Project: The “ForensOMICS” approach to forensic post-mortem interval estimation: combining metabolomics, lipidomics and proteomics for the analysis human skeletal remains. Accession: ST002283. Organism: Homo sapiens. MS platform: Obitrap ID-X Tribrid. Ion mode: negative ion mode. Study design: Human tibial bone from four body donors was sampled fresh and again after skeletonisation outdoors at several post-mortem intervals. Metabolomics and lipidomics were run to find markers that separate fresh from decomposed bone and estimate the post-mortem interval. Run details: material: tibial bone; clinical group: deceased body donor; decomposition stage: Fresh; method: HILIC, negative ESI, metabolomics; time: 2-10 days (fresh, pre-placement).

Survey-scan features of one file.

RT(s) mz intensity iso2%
155 431.190 4.9e4 -
155 497.294 4.8e4 -
155 586.357 4.8e4 -
155 509.266 4.7e4 -
155 561.301 4.7e4 -
155 631.456 4.5e4 -
155 687.155 4.5e4 -
155 713.471 4.4e4 -
155 477.357 4.3e4 -
155 806.536 3.9e4 -
155 474.851 3.8e4 -
155 759.523 3.7e4 -
155 755.142 3.6e4 -
155 448.145 3.4e4 -
155 456.250 3.4e4 -
155 677.461 3.3e4 -
155 401.129 3.0e4 -
155 456.342 2.8e4 -
156 572.255 1.3e5 -
156 527.287 1.3e5 -
156 423.273 1.2e5 -
156 368.279 1.0e5 -
156 355.283 1.0e5 -
156 483.326 9.9e4 -
156 640.243 8.5e4 -
156 594.336 7.5e4 -
156 381.335 6.8e4 -
156 477.176 6.1e4 -
156 565.408 6.0e4 37
156 484.328 5.7e4 -
156 681.138 5.6e4 -
156 482.357 5.3e4 -
156 614.507 5.3e4 -
156 636.431 5.2e4 -
156 612.389 5.0e4 -
156 461.292 4.4e4 -
156 721.484 4.1e4 -
156 765.575 3.9e4 -
156 534.282 3.9e4 -
156 595.404 3.8e4 -
156 656.490 3.8e4 -
156 621.331 3.7e4 -
156 736.374 3.6e4 -
156 428.311 3.4e4 -
156 925.767 3.2e4 -
156 695.433 3.2e4 -
156 640.297 3.1e4 -
156 351.082 3.1e4 -
156 607.455 3.0e4 -
156 372.274 1.3e5 -
156 552.461 6.4e4 -
156 355.262 6.2e4 -
156 421.169 5.5e4 -
156 589.445 4.5e4 -
156 434.302 4.4e4 -
156 708.229 4.3e4 -
156 757.450 4.3e4 -
156 795.614 3.9e4 -
156 440.284 3.7e4 -
156 416.177 3.7e4 -
156 892.630 3.6e4 -
156 445.301 3.5e4 -
156 711.451 3.0e4 -
156 776.219 3.0e4 -
156 356.182 3.0e4 -
157 387.161 1.4e5 106
157 683.459 1.0e5 66
157 381.160 8.3e4 -
157 657.506 7.1e4 -
157 419.171 6.6e4 -
157 414.180 5.3e4 -
157 536.234 4.5e4 -
157 358.250 4.4e4 -
157 391.155 4.0e4 -
157 362.245 3.1e4 -
157 551.379 8.4e4 -
157 419.351 7.1e4 -
157 538.232 3.2e4 -
157 527.382 3.1e4 -
158 530.284 1.1e5 -
158 355.178 1.1e5 -
158 509.349 9.4e4 -
158 416.282 8.8e4 -
158 675.387 7.6e4 -
158 386.289 7.3e4 -
158 389.244 6.0e4 -
158 598.271 5.3e4 -
158 541.351 5.3e4 -
158 585.486 4.9e4 -
158 531.328 4.0e4 -
158 662.324 3.8e4 -
158 416.299 3.3e4 -
158 650.365 3.3e4 -
158 626.403 3.1e4 -
158 797.544 3.1e4 -
158 586.324 3.1e4 -
158 376.260 3.0e4 -
158 688.338 2.8e4 -
159 751.606 7.7e4 -
159 369.083 5.5e4 -
159 409.305 4.6e4 -
159 709.559 3.6e4 -
160 490.297 6.8e4 -
160 620.352 5.5e4 -
160 454.326 4.7e4 -
160 605.334 3.4e4 -
160 471.316 3.2e4 -
160 448.848 2.9e4 -
161 568.304 3.0e4 -
162 369.157 1.3e5 -
162 807.152 9.3e4 66
162 773.375 5.8e4 -
162 633.340 4.9e4 -
162 442.892 4.8e4 -
162 538.349 4.5e4 -
162 438.297 4.5e4 -
162 374.905 4.1e4 -
162 604.383 3.7e4 -
162 407.289 3.6e4 -
162 635.358 3.4e4 -
162 697.408 3.0e4 -
162 731.154 7.2e4 49
163 559.344 7.2e4 -
163 530.368 5.8e4 -
163 726.384 5.3e4 -
163 1067.012 5.0e4 -
163 412.121 3.4e4 -
163 650.865 3.2e4 -
163 684.337 3.1e4 -
164 772.374 8.6e4 -
164 730.327 6.2e4 -
164 445.258 5.8e4 -
164 464.312 4.9e4 -
164 774.375 3.8e4 -
164 399.273 3.8e4 -
164 357.274 3.4e4 -
164 510.879 3.4e4 -
164 697.486 3.3e4 -
164 578.866 3.2e4 -
164 625.151 3.0e4 -
164 667.371 2.8e4 -
165 553.330 2.9e4 -
165 1107.567 3.5e4 -
165 370.159 3.2e4 -
166 521.080 5.8e4 -
166 403.321 9.7e4 -
166 400.279 8.0e4 -
166 620.323 5.7e4 -
166 988.983 5.3e4 -
166 511.348 4.8e4 -
166 626.318 4.3e4 -
166 513.400 3.7e4 -
166 665.181 3.1e4 -
167 993.589 1.0e5 -
167 373.261 9.8e4 -
167 630.399 8.3e4 -
167 648.368 7.4e4 -
167 484.329 6.0e4 -
167 944.661 5.6e4 -
167 553.394 5.1e4 -
167 438.287 4.5e4 -
167 705.583 4.3e4 -
167 402.284 4.0e4 -
167 409.288 3.8e4 -
167 689.392 3.8e4 -
167 1113.016 3.5e4 -
167 607.324 3.2e4 -
168 439.281 1.3e5 -
168 641.373 1.1e5 -
168 875.526 9.8e4 18
168 772.483 8.2e4 -
168 512.175 6.7e4 -
168 688.309 5.9e4 -
168 778.277 5.5e4 -
168 558.330 4.8e4 -
168 396.257 4.7e4 -
168 468.342 4.6e4 -
168 534.389 4.4e4 -
168 395.242 4.4e4 -
168 698.316 4.2e4 -
168 467.237 4.1e4 -
168 423.321 3.4e4 -
168 456.342 3.3e4 -
168 413.265 3.0e4 -
168 874.515 2.9e4 -
168 399.250 1.4e5 -
168 840.307 1.2e5 -
168 594.394 1.1e5 -
168 439.352 8.8e4 -
168 453.356 8.5e4 -
168 710.290 8.2e4 -
168 846.264 7.8e4 -
168 908.295 7.0e4 -
168 475.341 6.9e4 -
168 423.144 6.6e4 -
168 859.531 6.4e4 -
168 652.463 5.9e4 -
168 411.268 5.8e4 -
168 373.239 5.3e4 -
168 394.306 4.8e4 -
168 659.544 4.7e4 -
168 586.357 4.6e4 -
168 693.491 4.5e4 -
168 766.304 4.5e4 -
168 662.838 4.3e4 -
168 914.251 4.1e4 -
168 603.335 4.0e4 -
168 976.282 3.9e4 -
168 427.316 3.8e4 -
168 623.436 3.8e4 -
168 807.425 3.6e4 -
168 522.389 3.5e4 -
168 657.138 3.2e4 -
168 665.465 3.1e4 -
168 425.337 3.1e4 -
168 613.393 3.0e4 -
169 353.162 1.4e5 -
169 440.282 1.2e5 -
169 463.377 7.7e4 -
169 496.410 7.6e4 -
169 524.368 7.5e4 -
169 701.591 7.5e4 -
169 621.418 6.2e4 -
169 441.279 5.6e4 -
169 491.323 5.5e4 -
169 411.321 5.4e4 -
169 421.341 4.7e4 -
169 519.388 3.9e4 -
169 400.305 3.8e4 -
169 610.386 3.4e4 -
169 453.331 3.2e4 -
169 535.384 3.1e4 -
169 834.291 3.1e4 -
169 567.410 6.0e4 -
169 396.205 4.7e4 -
169 489.341 3.1e4 -
170 566.378 6.2e4 -
170 638.352 5.4e4 -
170 664.463 5.3e4 -
170 1111.002 5.2e4 -
170 568.412 4.7e4 -
170 640.297 4.2e4 -
170 518.284 3.6e4 -
170 562.382 3.6e4 -
170 477.323 1.4e5 -
170 505.334 1.3e5 -
170 705.337 1.3e5 -
170 495.313 1.0e5 -
170 374.316 9.3e4 -
170 665.357 8.6e4 -
170 424.305 7.9e4 -
170 620.408 7.8e4 -
170 584.390 7.0e4 -
170 479.157 6.8e4 -
170 459.321 6.7e4 -
170 593.468 6.2e4 -
170 577.394 5.7e4 -
170 473.308 5.5e4 -
170 686.427 5.2e4 -
170 561.377 5.2e4 -
170 713.471 3.8e4 -
170 631.455 3.7e4 -
170 470.127 3.6e4 -
170 858.572 3.6e4 -
170 797.575 3.4e4 -
170 550.384 3.4e4 -
170 765.379 3.4e4 -
171 471.378 1.1e5 -
171 375.256 8.0e4 -
171 1091.720 8.0e4 -
171 421.278 6.6e4 -
171 537.341 5.3e4 -
171 540.364 4.8e4 -
171 447.294 4.3e4 -
171 377.185 3.8e4 -
171 987.389 3.6e4 -
171 379.319 3.6e4 -
171 735.502 3.5e4 -
171 351.082 3.4e4 -
171 1103.013 3.1e4 -
171 635.436 2.9e4 -
172 752.256 1.3e5 -
172 476.347 7.6e4 -
172 429.177 7.4e4 -
172 695.446 5.6e4 -
172 1071.656 5.3e4 -
172 684.423 5.1e4 -
172 468.180 4.0e4 -
172 459.195 3.9e4 -
172 690.225 3.8e4 -
172 678.252 3.5e4 -
172 453.924 3.4e4 -
172 385.937 2.9e4 -
172 447.134 2.9e4 -
172 411.204 1.1e5 -
172 547.179 9.9e4 -
172 470.358 9.1e4 -
172 603.410 6.8e4 -
172 610.264 6.7e4 -
172 537.319 6.6e4 -
172 400.907 5.2e4 -
172 851.414 4.6e4 -
172 888.230 4.3e4 -
172 635.503 3.9e4 -
172 701.481 3.1e4 -
172 607.455 3.0e4 -
173 615.166 1.4e5 -
173 437.265 1.3e5 -
173 475.155 1.3e5 -
173 877.764 1.3e5 -
173 357.278 1.2e5 -
173 683.153 1.0e5 -
173 678.477 9.0e4 -
173 730.541 7.9e4 -
173 689.170 7.6e4 -
173 491.316 7.5e4 -
173 485.208 7.0e4 -
173 820.243 6.9e4 -
173 412.304 6.8e4 -
173 1104.967 6.7e4 -
173 665.427 6.2e4 -
173 498.304 6.0e4 -
173 927.783 5.8e4 -
173 411.232 5.7e4 -
173 391.250 5.7e4 -
173 375.207 5.5e4 -
173 727.497 5.5e4 -
173 379.352 5.4e4 -
173 536.882 5.2e4 -
173 659.447 5.1e4 -
173 721.456 5.0e4 -
173 919.403 4.9e4 -
173 477.341 4.8e4 -
173 781.562 4.5e4 -
173 589.445 4.4e4 -
173 658.545 4.3e4 -
173 945.481 3.9e4 -
173 758.213 3.8e4 -
173 711.350 3.6e4 -
173 474.851 3.2e4 -
173 588.283 3.1e4 -
173 775.180 3.1e4 -
173 643.374 3.0e4 -
173 372.274 3.0e4 -
173 397.305 1.5e5 -
173 605.426 1.3e5 -
173 449.159 1.3e5 -
173 503.339 1.2e5 -
173 653.465 1.1e5 -
173 471.157 1.0e5 -
173 437.336 9.1e4 -
173 805.619 9.1e4 -
173 359.260 9.1e4 -
173 421.297 8.9e4 -
173 655.567 7.8e4 -
173 479.192 7.4e4 -
173 475.325 7.2e4 -
173 553.195 6.7e4 -
173 757.157 6.3e4 -
173 621.183 5.1e4 -
173 376.106 5.0e4 -
173 452.310 4.9e4 -
173 467.347 4.3e4 -
173 419.300 4.3e4 -
173 693.339 4.3e4 -
173 647.455 4.2e4 -
173 718.363 4.1e4 -
173 825.144 3.4e4 -
173 840.562 3.2e4 -
173 494.323 3.2e4 -
173 775.530 2.9e4 -
173 637.452 2.9e4 -
174 474.156 1.3e5 -
174 580.383 9.9e4 -
174 473.155 8.9e4 -
174 633.470 7.8e4 -
174 764.575 6.3e4 -
174 478.158 5.4e4 -
174 422.219 4.2e4 -
174 662.419 4.1e4 -
174 604.413 4.0e4 -
174 479.335 2.9e4 -
175 751.140 4.9e4 -
175 373.255 3.4e4 -
175 377.299 1.1e5 -
175 422.111 1.0e5 -
175 679.478 9.0e4 -
175 520.848 8.8e4 -
175 606.544 8.8e4 -
175 476.157 8.6e4 -
175 546.311 8.4e4 -
175 780.560 8.4e4 -
175 463.325 8.1e4 -
175 384.873 7.1e4 -
175 589.283 5.7e4 -
175 612.298 5.6e4 -
175 464.833 5.1e4 -
175 747.526 4.9e4 -
175 438.339 3.8e4 -
175 497.295 3.7e4 -
